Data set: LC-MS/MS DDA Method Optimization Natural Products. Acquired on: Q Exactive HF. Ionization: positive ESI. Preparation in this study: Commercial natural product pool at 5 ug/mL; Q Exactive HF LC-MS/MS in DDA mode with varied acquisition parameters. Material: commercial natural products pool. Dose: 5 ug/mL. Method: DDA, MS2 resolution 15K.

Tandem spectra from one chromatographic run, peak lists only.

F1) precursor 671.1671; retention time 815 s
- main peaks, over 10%: 467.2052 / 355.0798 / 198.9644 / 311.0899
- other peaks, up to 10%: 242.9545 / 219.7920 / 62.9823 / 399.1781 / 51.9106 / 74.0969

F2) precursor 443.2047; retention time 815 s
- main peaks, over 10%: 443.2052 / 142.9387
- other peaks, up to 10%: 363.2467 / 303.3279

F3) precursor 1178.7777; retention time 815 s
- main peaks, over 10%: 226.9516 / 158.9642 / 430.9138 / 362.9266 / 90.9771
- other peaks, up to 10%: 498.9003 / 294.9393 / 566.8879 / 467.2042

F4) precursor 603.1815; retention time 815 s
- main peaks, over 10%: 467.2051 / 198.9650 / 355.0792 / 311.0899 / 242.9543
- other peaks, up to 10%: 217.1864 / 62.9823 / 303.3261 / 217.1608 / 51.9106

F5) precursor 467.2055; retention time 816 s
- main peaks, over 10%: 467.2051 / 198.9648 / 355.0797 / 311.0897 / 242.9546 / 62.9824
- other peaks, up to 10%: 51.9104 / 224.9445 / 51.9130 / 337.0706 / 126.9439 / 399.1834

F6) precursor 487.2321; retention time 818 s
- main peaks, over 10%: 487.2318 / 142.9386
- other peaks, up to 10%: 367.2812 / 216.9203 / 407.2734 / 303.3203 / 319.2209 / 383.2784 / 107.0085 / 147.0017 / 235.8064 / 129.9874 / 275.1958 / 272.7095 / 192.0949 / 255.0419

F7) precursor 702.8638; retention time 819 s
- main peaks, over 10%: 226.9516 / 90.9772 / 158.9642
- other peaks, up to 10%: 362.9263 / 294.9391

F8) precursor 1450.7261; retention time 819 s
- main peaks, over 10%: 226.9516 / 430.9132 / 362.9263 / 158.9641 / 498.9010 / 566.8869
- other peaks, up to 10%: 294.9397 / 634.8744 / 702.8630 / 303.3078 / 303.3506

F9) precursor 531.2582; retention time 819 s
- main peaks, over 10%: 531.2578 / 411.3085
- other peaks, up to 10%: 142.9387 / 90.9772 / 59.0271 / 451.3006 / 158.9642 / 218.2402 / 190.9698 / 427.3027 / 239.0870 / 151.0344 / 226.9517 / 363.2484 / 446.3896 / 303.3144 / 519.0358 / 59.0417 / 234.2456 / 394.6692 / 84.9974

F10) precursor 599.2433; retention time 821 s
- main peaks, over 10%: 531.2574 / 216.7934 / 90.9771
- other peaks, up to 10%: 411.3087 / 158.9643 / 226.9517 / 142.9387 / 303.3429 / 59.0274 / 519.3781 / 332.7644 / 517.3726 / 303.3087 / 486.8759 / 391.1286 / 261.3090 / 220.8966

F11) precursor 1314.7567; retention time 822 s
- main peaks, over 10%: 226.9516 / 430.9138 / 158.9643 / 362.9265 / 90.9772 / 498.9019
- other peaks, up to 10%: 566.8897 / 294.9389 / 216.8239 / 634.8760 / 216.7981 / 303.3163

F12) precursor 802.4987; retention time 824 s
- main peaks, over 10%: 649.4498 / 226.9516 / 158.9640 / 90.9771
- other peaks, up to 10%: 303.3361 / 649.5773

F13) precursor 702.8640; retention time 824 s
- main peaks, over 10%: 226.9516 / 90.9772 / 158.9642
- other peaks, up to 10%: 362.9259 / 294.9399

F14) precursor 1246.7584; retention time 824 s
- main peaks, over 10%: 226.9516 / 158.9642 / 430.9139 / 362.9261 / 90.9771
- other peaks, up to 10%: 498.9002 / 566.8901 / 294.9394 / 217.8537 / 634.8769

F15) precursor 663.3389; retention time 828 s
- main peaks, over 10%: 663.3329 / 543.3880
- other peaks, up to 10%: 303.3421 / 142.9384 / 90.9771 / 645.4796 / 66.0873 / 58.0505

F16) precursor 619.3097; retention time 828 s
- main peaks, over 10%: 619.3076 / 499.3603
- other peaks, up to 10%: 303.3423 / 142.9388 / 115.9199 / 179.0534 / 140.1095 / 132.8439

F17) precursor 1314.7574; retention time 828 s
- main peaks, over 10%: 226.9516 / 430.9138 / 158.9642 / 362.9265 / 90.9771 / 498.9006
- other peaks, up to 10%: 566.8864 / 294.9383 / 634.8747

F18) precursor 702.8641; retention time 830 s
- main peaks, over 10%: 226.9515 / 90.9771 / 158.9642
- other peaks, up to 10%: 362.9266 / 294.9393

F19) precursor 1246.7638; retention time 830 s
- main peaks, over 10%: 226.9516 / 158.9642 / 430.9137 / 362.9259 / 90.9772
- other peaks, up to 10%: 498.9017 / 566.8910 / 294.9392 / 217.8575 / 634.8797

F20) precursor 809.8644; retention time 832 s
- main peaks, over 10%: 265.9624 / 226.9515 / 129.9877 / 90.9772 / 158.9642 / 219.0420 / 197.9750
- other peaks, up to 10%: 401.9367 / 362.9279 / 656.6498 / 336.1722 / 74.0968 / 198.9569 / 136.8441 / 463.7747 / 116.0127 / 88.0007 / 65.0654 / 64.9300

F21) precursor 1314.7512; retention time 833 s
- main peaks, over 10%: 226.9516 / 430.9139 / 158.9642 / 362.9264 / 90.9771 / 498.9017
- other peaks, up to 10%: 566.8892 / 294.9384 / 218.8024 / 634.8781 / 702.8593

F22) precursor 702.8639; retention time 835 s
- main peaks, over 10%: 226.9514 / 90.9771 / 158.9641
- other peaks, up to 10%: 362.9263 / 294.9393

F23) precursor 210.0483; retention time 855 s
- main peaks, over 10%: 182.0736 / 105.0342 / 141.0475 / 126.0863 / 72.0818

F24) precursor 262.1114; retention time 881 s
- main peaks, over 10%: 239.0953 / 91.0580 / 73.0474 / 221.0835
- other peaks, up to 10%: 120.9931 / 226.9752 / 116.0529 / 54.9919 / 83.9808

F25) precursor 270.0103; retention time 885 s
- main peaks, over 10%: 91.0579 / 177.1524 / 95.1222

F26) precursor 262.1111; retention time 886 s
- main peaks, over 10%: 239.0951 / 91.0579 / 73.0475
- other peaks, up to 10%: 221.0856 / 219.7769 / 219.7973 / 60.0382 / 53.0843

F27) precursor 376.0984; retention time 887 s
- main peaks, over 10%: 269.0148 / 271.0305 / 285.0115 / 287.0244
- other peaks, up to 10%: 173.8630 / 174.0161

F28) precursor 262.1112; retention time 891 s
- main peaks, over 10%: 239.0950 / 91.0578 / 73.0474 / 221.0853
- other peaks, up to 10%: 222.0141 / 52.0175 / 164.1280 / 220.0781 / 179.8056

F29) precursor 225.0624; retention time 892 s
- main peaks, over 10%: 91.0578 / 207.0331 / 209.0112 / 211.0092 / 209.0313 / 73.0474 / 124.9687 / 120.1412 / 58.9098

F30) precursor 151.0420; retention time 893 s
- main peaks, over 10%: 110.0798 / 69.0579 / 151.0417 / 95.0859 / 68.0331 / 123.0800 / 82.0530 / 91.0576 / 86.0239 / 109.0768 / 109.0647 / 81.0702 / 67.0297 / 67.0551 / 93.0545 / 139.8356 / 77.0237 / 127.9426 / 128.1347 / 100.9365 / 107.0848

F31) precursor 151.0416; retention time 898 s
- main peaks, over 10%: 69.0580 / 110.0800 / 151.0416 / 123.0801 / 82.0533 / 109.1019 / 68.0331 / 67.0299 / 95.0860 / 105.0701 / 81.0704 / 109.0772 / 100.9357 / 109.0654 / 95.0608 / 98.9958

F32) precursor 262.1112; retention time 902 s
- main peaks, over 10%: 239.0949 / 91.0579 / 73.0474 / 221.0844
- other peaks, up to 10%: 239.0668 / 248.0079

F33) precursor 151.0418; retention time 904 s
- main peaks, over 10%: 110.0799 / 151.0422 / 69.0579 / 81.0704 / 123.0801 / 95.0861 / 109.0764 / 73.0477 / 68.0331 / 82.0532 / 109.1017 / 93.0548 / 75.0444 / 68.0502 / 69.0457 / 100.9359 / 109.0652 / 86.0242 / 67.0550 / 110.0724

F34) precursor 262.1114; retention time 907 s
- main peaks, over 10%: 239.0948 / 91.0578 / 73.0474 / 221.0852
- other peaks, up to 10%: 239.0668 / 190.0316

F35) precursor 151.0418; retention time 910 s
- main peaks, over 10%: 110.0795 / 68.0331 / 151.0416 / 69.0577 / 67.0296 / 109.0762 / 81.0706 / 75.0267 / 73.0474 / 95.0862 / 93.0544 / 100.9356 / 123.0798 / 75.0440 / 91.0582 / 69.0452 / 109.0654 / 69.0301

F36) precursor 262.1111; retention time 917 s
- main peaks, over 10%: 239.0951 / 91.0579 / 73.0475
- other peaks, up to 10%: 221.0853 / 239.1234 / 114.0744 / 81.0837 / 249.2820 / 52.9070

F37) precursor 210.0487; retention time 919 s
- main peaks, over 10%: 125.0824 / 182.0751 / 126.0862 / 111.0675 / 118.0318 / 77.0057 / 177.8109 / 112.0708 / 105.0336

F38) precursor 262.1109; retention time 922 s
- main peaks, over 10%: 239.0949 / 91.0579 / 73.0474 / 221.0856
- other peaks, up to 10%: 239.0668 / 76.0905 / 152.1850 / 196.1162 / 239.1160

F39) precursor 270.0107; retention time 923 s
- main peaks, over 10%: 73.0475 / 267.9980 / 91.0576 / 93.0548 / 181.1370

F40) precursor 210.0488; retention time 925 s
- main peaks, over 10%: 125.0827 / 182.0746 / 126.0859 / 105.0342 / 112.0704 / 141.0475 / 85.1151 / 114.1267 / 111.0672 / 168.0940 / 104.0744

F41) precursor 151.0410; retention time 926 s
- main peaks, over 10%: 151.0414 / 110.0797 / 68.0331 / 69.0579 / 93.0545 / 123.0798 / 100.9356 / 67.0297 / 95.0857 / 109.0648 / 69.0453 / 109.0764 / 82.0532 / 81.0702 / 75.0267 / 67.0547 / 109.1011 / 105.0699 / 77.0237 / 110.0720 / 124.9281 / 86.0134

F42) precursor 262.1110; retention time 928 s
- main peaks, over 10%: 239.0950 / 91.0579 / 73.0475 / 221.0846
- other peaks, up to 10%: 220.1543 / 94.9470 / 85.0656 / 139.1712

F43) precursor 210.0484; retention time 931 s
- main peaks, over 10%: 126.0857 / 182.0743 / 125.0823 / 141.0480 / 87.0443 / 111.0668 / 91.0579 / 105.0341 / 66.9793 / 118.0324 / 112.0706 / 77.0062 / 85.9419 / 168.0962

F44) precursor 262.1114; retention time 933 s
- main peaks, over 10%: 239.0950 / 91.0579 / 73.0475 / 221.0849
- other peaks, up to 10%: 218.9624 / 239.0673 / 187.1459 / 170.9803 / 214.0201 / 239.1153

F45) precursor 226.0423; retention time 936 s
- main peaks, over 10%: 226.0432 / 219.1729
- other peaks, up to 10%: 96.4209 / 191.4904 / 98.2102

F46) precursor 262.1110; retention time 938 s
- main peaks, over 10%: 239.0949 / 91.0579 / 73.0474 / 221.0850
- other peaks, up to 10%: 223.0629 / 83.9143 / 239.0746

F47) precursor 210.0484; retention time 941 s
- main peaks, over 10%: 182.0751 / 125.0826 / 126.0863 / 141.0481 / 210.0481 / 111.0670 / 112.0707 / 168.0960 / 57.0880 / 56.0410

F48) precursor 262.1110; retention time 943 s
- main peaks, over 10%: 239.0949 / 91.0579 / 73.0475
- other peaks, up to 10%: 221.0842 / 201.9052

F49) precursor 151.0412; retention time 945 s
- main peaks, over 10%: 69.0579 / 110.0796 / 151.0410 / 95.0861 / 68.0330 / 100.9360 / 67.0298 / 123.0802 / 81.0703 / 109.1015 / 109.0760 / 82.0530 / 109.0649 / 69.0457 / 75.0440 / 93.0543 / 100.0764 / 67.0551

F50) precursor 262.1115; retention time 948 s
- main peaks, over 10%: 239.0950 / 73.0475 / 91.0579 / 221.0850
- other peaks, up to 10%: 116.0532 / 110.0643 / 239.1152 / 223.0634 / 174.1392 / 114.0734 / 183.0759

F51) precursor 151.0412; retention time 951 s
- main peaks, over 10%: 110.0798 / 69.0581 / 100.9363 / 68.0331 / 151.0413 / 95.0862 / 69.0455 / 67.0299 / 82.0533 / 123.0802 / 109.0765 / 109.1014 / 86.0246 / 116.8702 / 109.0652 / 57.9897 / 68.0506

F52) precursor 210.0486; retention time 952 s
- main peaks, over 10%: 125.0826 / 182.0742 / 126.0861 / 111.0672 / 87.0447 / 141.0484 / 210.0475 / 131.8264 / 118.0320

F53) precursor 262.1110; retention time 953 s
- main peaks, over 10%: 239.0950 / 73.0475 / 91.0579 / 221.0846
- other peaks, up to 10%: 223.0644

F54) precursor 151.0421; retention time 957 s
- main peaks, over 10%: 151.0415 / 100.9361 / 93.0545 / 109.1016 / 95.0858 / 75.0444 / 110.0797 / 82.0535 / 105.0707 / 73.0474 / 57.0087 / 103.0023 / 95.0504 / 123.0797

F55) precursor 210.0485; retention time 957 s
- main peaks, over 10%: 210.0482 / 182.0744 / 125.0824 / 79.8947

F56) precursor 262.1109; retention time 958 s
- main peaks, over 10%: 239.0950 / 91.0579 / 73.0474 / 221.0844
- other peaks, up to 10%: 218.8354 / 54.9392 / 223.0637
